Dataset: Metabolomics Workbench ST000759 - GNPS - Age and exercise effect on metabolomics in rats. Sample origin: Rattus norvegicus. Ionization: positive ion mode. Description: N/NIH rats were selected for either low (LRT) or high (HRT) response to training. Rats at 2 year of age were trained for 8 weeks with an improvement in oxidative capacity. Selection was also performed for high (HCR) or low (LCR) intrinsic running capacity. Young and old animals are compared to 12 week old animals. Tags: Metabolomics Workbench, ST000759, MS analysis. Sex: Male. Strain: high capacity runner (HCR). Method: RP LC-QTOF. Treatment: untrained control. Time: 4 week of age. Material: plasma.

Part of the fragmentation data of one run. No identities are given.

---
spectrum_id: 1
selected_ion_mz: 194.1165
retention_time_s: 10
mz_array: [58.0650, 77.0356, 79.0522, 107.0450, 135.0377, 135.0861, 152.0737, 152.1108]
intensity_array: [6, 7, 2, 47, 100, 4, 4, 2]

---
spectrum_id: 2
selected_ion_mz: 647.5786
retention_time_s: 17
mz_array: [89.0567, 133.0802, 177.1035, 327.1880, 371.2092, 415.2345, 459.2587, 634.1358, 637.3376, 637.5366, 638.8422, 640.7426, 640.9448, 643.0999, 643.3489, 644.1477, 644.3474, 644.5388]
intensity_array: [53, 89, 49, 19, 26, 20, 23, 25, 24, 33, 23, 38, 51, 52, 36, 59, 100, 20]

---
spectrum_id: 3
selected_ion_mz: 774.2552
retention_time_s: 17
mz_array: [89.0607, 133.0855, 177.1111, 371.2291, 757.4135, 762.7547, 763.0897, 765.9284, 767.2454, 767.4427, 767.6386, 768.4298, 768.7695, 770.1909, 770.6461, 770.8468, 771.0466, 774.2521]
intensity_array: [35, 77, 42, 17, 24, 25, 56, 42, 21, 28, 29, 55, 100, 18, 32, 41, 45, 83]

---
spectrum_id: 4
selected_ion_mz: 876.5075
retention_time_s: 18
mz_array: [89.0606, 133.0849, 177.1114, 371.2264, 415.2537, 459.2747, 840.4960, 841.1660, 849.0117, 850.0121, 859.4745, 865.1477, 867.9921, 870.8230, 871.1548, 872.0029, 872.2554, 876.5072]
intensity_array: [3, 7, 5, 3, 3, 3, 4, 3, 10, 5, 3, 8, 6, 22, 3, 4, 5, 100]

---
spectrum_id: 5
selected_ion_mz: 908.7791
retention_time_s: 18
mz_array: [133.0851, 177.1111, 327.2037, 371.2301, 415.2499, 503.2997, 520.3273, 882.0262, 895.7635, 900.0253, 900.2643, 900.4936, 902.8609, 903.2004, 904.2745, 904.5211, 904.7696, 908.7809]
intensity_array: [33, 21, 13, 11, 11, 10, 10, 17, 13, 26, 17, 16, 18, 15, 30, 33, 13, 100]

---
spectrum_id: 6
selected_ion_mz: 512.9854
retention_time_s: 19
mz_array: [87.0416, 89.0571, 133.0803, 177.1043, 195.1137, 221.1293, 239.1381, 283.1625, 327.1859, 371.2113, 415.2360, 459.2596, 495.9377, 496.2717, 501.6133, 501.9469, 503.2823, 507.2882]
intensity_array: [9, 44, 68, 35, 11, 10, 16, 19, 20, 20, 24, 24, 59, 14, 93, 24, 16, 100]

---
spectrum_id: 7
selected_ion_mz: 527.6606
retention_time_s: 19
mz_array: [87.0452, 89.0612, 133.0859, 177.1115, 195.1225, 221.1377, 239.1485, 283.1739, 327.2002, 371.2266, 415.2526, 459.2788, 503.3034, 510.9674, 516.3078, 521.9832, 522.3179, 527.6586]
intensity_array: [9, 43, 69, 35, 11, 11, 15, 17, 22, 21, 22, 21, 17, 10, 96, 100, 23, 94]

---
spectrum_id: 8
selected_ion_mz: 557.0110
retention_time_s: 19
mz_array: [89.0611, 133.0859, 177.1118, 221.1380, 239.1487, 283.1747, 327.2009, 371.2278, 415.2531, 459.2790, 503.3046, 539.9827, 545.6591, 545.9930, 547.3293, 551.3349, 551.6689, 557.0102]
intensity_array: [36, 61, 34, 10, 12, 15, 18, 18, 20, 19, 18, 35, 80, 22, 11, 100, 30, 94]

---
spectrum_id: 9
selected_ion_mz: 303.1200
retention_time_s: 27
mz_array: [94.9305, 122.9243, 122.9655, 136.9408, 138.9389, 144.9301, 160.9008, 182.9790, 204.9642, 218.9442, 220.9413, 221.0333, 221.0991, 258.9327, 268.1725, 268.2069, 286.1359, 286.1481]
intensity_array: [35, 3, 4, 22, 100, 5, 10, 5, 5, 3, 53, 11, 5, 40, 4, 5, 5, 4]

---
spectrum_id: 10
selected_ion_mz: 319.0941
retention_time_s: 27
mz_array: [94.9315, 136.9402, 138.9379, 160.9029, 176.8809, 176.9317, 198.9556, 218.9433, 220.9411, 221.0341, 236.9144, 236.9450, 237.0450, 237.1486, 258.8773, 258.9613, 274.9125, 319.0941]
intensity_array: [5, 10, 17, 2, 2, 1, 1, 4, 9, 1, 5, 2, 1, 1, 1, 1, 8, 100]

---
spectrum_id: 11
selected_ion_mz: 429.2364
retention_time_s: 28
mz_array: [105.0701, 263.0185, 264.9758, 279.0020, 307.0030, 324.9994, 325.0102, 327.1525, 330.9621, 346.9698, 356.2774, 358.2731, 369.0002, 369.1843, 369.2129, 390.9852, 412.1805, 412.3152]
intensity_array: [5, 3, 3, 4, 3, 3, 4, 11, 3, 3, 5, 8, 100, 10, 2, 4, 5, 3]

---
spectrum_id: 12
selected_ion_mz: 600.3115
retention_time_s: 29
mz_array: [133.0855, 177.1139, 214.1426, 365.1435, 409.1574, 409.1732, 415.2502, 415.2664, 425.1294, 453.2167, 497.2389, 518.2550, 529.2502, 541.2531, 541.2833, 585.2960, 594.6381, 600.3154]
intensity_array: [17, 10, 67, 5, 12, 15, 34, 8, 12, 11, 6, 19, 5, 6, 7, 11, 22, 100]

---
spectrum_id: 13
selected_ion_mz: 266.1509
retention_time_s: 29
mz_array: [107.0896, 115.0753, 133.0665, 134.0735, 135.0783, 150.0979, 161.0605, 166.0659, 189.0961, 189.1330, 195.0858, 205.1201, 224.1020, 248.1759, 249.0811, 249.1122, 249.1453, 266.1515]
intensity_array: [3, 1, 4, 2, 4, 1, 2, 2, 1, 3, 2, 4, 3, 8, 3, 14, 2, 100]

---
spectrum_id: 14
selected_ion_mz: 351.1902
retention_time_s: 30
mz_array: [59.0600, 148.0540, 151.1059, 179.0787, 197.1244, 211.1540, 221.1553, 234.1163, 253.1756, 268.9999, 269.1593, 291.0492, 291.0829, 291.1443, 307.0409, 333.2101, 333.2365, 351.1926]
intensity_array: [2, 1, 2, 1, 1, 1, 1, 1, 1, 4, 1, 3, 1, 4, 1, 3, 2, 100]

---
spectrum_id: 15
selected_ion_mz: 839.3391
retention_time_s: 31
mz_array: [425.1351, 453.1653, 839.3377]
intensity_array: [42, 100, 12]

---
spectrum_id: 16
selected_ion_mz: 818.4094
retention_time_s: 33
mz_array: [105.0700, 119.0856, 135.0805, 267.1214, 281.1375, 295.1187, 387.1802, 397.2005, 404.2069, 415.2114, 432.2378, 818.4098]
intensity_array: [2, 11, 3, 2, 6, 2, 28, 2, 16, 100, 49, 29]

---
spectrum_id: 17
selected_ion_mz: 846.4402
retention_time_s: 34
mz_array: [119.0861, 135.0809, 281.1391, 295.1182, 397.2014, 413.8930, 415.2109, 432.2375, 846.4398]
intensity_array: [14, 5, 12, 3, 4, 1, 100, 48, 19]

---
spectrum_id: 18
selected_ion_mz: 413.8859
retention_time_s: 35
mz_array: [88.1114, 100.1159, 102.1220, 105.0676, 119.0876, 129.0524, 129.0612, 143.0689, 151.0758, 209.0760, 255.1313, 263.0875, 279.1209, 354.0393, 397.1839]
intensity_array: [68, 22, 5, 18, 38, 5, 15, 16, 22, 100, 21, 7, 45, 25, 53]

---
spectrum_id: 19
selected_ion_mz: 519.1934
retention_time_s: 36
mz_array: [104.1054, 437.1912, 453.1703, 459.1766, 519.1940]
intensity_array: [1, 100, 1, 4, 23]

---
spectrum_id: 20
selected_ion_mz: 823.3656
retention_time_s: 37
mz_array: [409.1601, 437.1915, 453.1614, 823.3631]
intensity_array: [17, 100, 4, 35]

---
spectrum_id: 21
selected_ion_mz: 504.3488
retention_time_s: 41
mz_array: [88.0777, 88.1135, 89.1167, 90.0917, 90.1196, 119.0862, 415.2076, 443.9881, 487.2305]
intensity_array: [2, 100, 37, 2, 4, 6, 7, 4, 5]

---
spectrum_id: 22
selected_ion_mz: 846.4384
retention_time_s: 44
mz_array: [119.0864, 135.0813, 281.1395, 295.1176, 397.2015, 415.2115, 432.2387, 846.4421]
intensity_array: [11, 4, 8, 2, 2, 100, 36, 16]

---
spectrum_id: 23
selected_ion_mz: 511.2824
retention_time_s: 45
mz_array: [96.9224, 97.0757, 143.1522, 331.1235, 332.1348, 378.0889, 388.1971, 395.1025, 396.1070, 433.1477, 434.1552, 437.1899, 451.1605, 452.1648, 453.1662, 476.3717, 494.2146, 511.2806]
intensity_array: [17, 26, 8, 5, 19, 7, 11, 14, 25, 7, 16, 40, 24, 71, 100, 4, 94, 51]

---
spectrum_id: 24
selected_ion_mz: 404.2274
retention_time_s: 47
mz_array: [83.0505, 105.0706, 121.0655, 175.0149, 227.0448, 231.0767, 275.0659, 331.1296, 387.1908, 404.2218]
intensity_array: [1, 2, 2, 15, 1, 3, 6, 60, 100, 11]

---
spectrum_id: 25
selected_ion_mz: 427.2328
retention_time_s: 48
mz_array: [59.0626, 89.0581, 133.0863, 159.0809, 262.9800, 269.1673, 276.1191, 283.1643, 323.0211, 344.9627, 344.9824, 348.7255, 356.2565, 374.2690, 409.3197, 410.1960, 410.3114, 427.2353]
intensity_array: [42, 1, 1, 1, 1, 1, 1, 1, 2, 1, 5, 1, 1, 2, 1, 1, 5, 100]

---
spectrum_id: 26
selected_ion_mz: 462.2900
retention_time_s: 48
mz_array: [107.0874, 111.0469, 119.0866, 120.0898, 121.0920, 135.0800, 136.0834, 165.0326, 282.1442, 283.1374, 297.1200, 399.2048, 416.2162, 417.2175, 421.1668, 445.1884, 445.2207, 445.2631]
intensity_array: [4, 3, 34, 22, 7, 16, 8, 2, 4, 5, 4, 5, 19, 100, 4, 5, 3, 3]

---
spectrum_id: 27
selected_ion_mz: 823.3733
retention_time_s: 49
mz_array: [407.1767, 408.1493, 408.1848, 408.3023, 409.1675, 409.2542, 415.2067, 416.2174, 425.1462, 437.1917, 438.1954, 439.1974, 453.1664, 454.1694, 455.1678, 787.3049, 823.3770]
intensity_array: [6, 2, 8, 2, 47, 1, 2, 4, 2, 100, 11, 9, 29, 15, 30, 3, 80]

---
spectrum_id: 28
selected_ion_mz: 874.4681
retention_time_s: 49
mz_array: [119.0848, 133.0620, 135.0785, 281.1364, 295.1177, 309.1674, 415.2088, 425.2343, 438.1942, 443.2111, 443.2507, 453.1594, 459.1750, 460.1750, 460.2046, 460.2669, 460.4167, 874.4771]
intensity_array: [6, 2, 2, 3, 2, 2, 49, 2, 2, 2, 2, 2, 5, 6, 1, 100, 2, 13]

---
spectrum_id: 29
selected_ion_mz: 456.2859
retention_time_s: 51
mz_array: [59.0637, 88.1131, 119.0887, 156.1357, 298.2168, 385.3029, 397.1968, 403.3138, 439.2495, 439.3130, 439.3495, 454.7392, 456.2851]
intensity_array: [2, 49, 1, 2, 1, 1, 1, 1, 1, 1, 1, 1, 100]

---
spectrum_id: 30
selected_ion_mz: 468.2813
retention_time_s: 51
mz_array: [83.0862, 89.0599, 100.1141, 133.0836, 177.1113, 184.0726, 195.1203, 239.1485, 283.1765, 331.1282, 377.0995, 387.3102, 395.0969, 408.2228, 433.3473, 450.2986, 451.1579, 451.3624]
intensity_array: [4, 10, 59, 18, 11, 100, 7, 23, 56, 7, 5, 4, 16, 10, 11, 14, 26, 40]
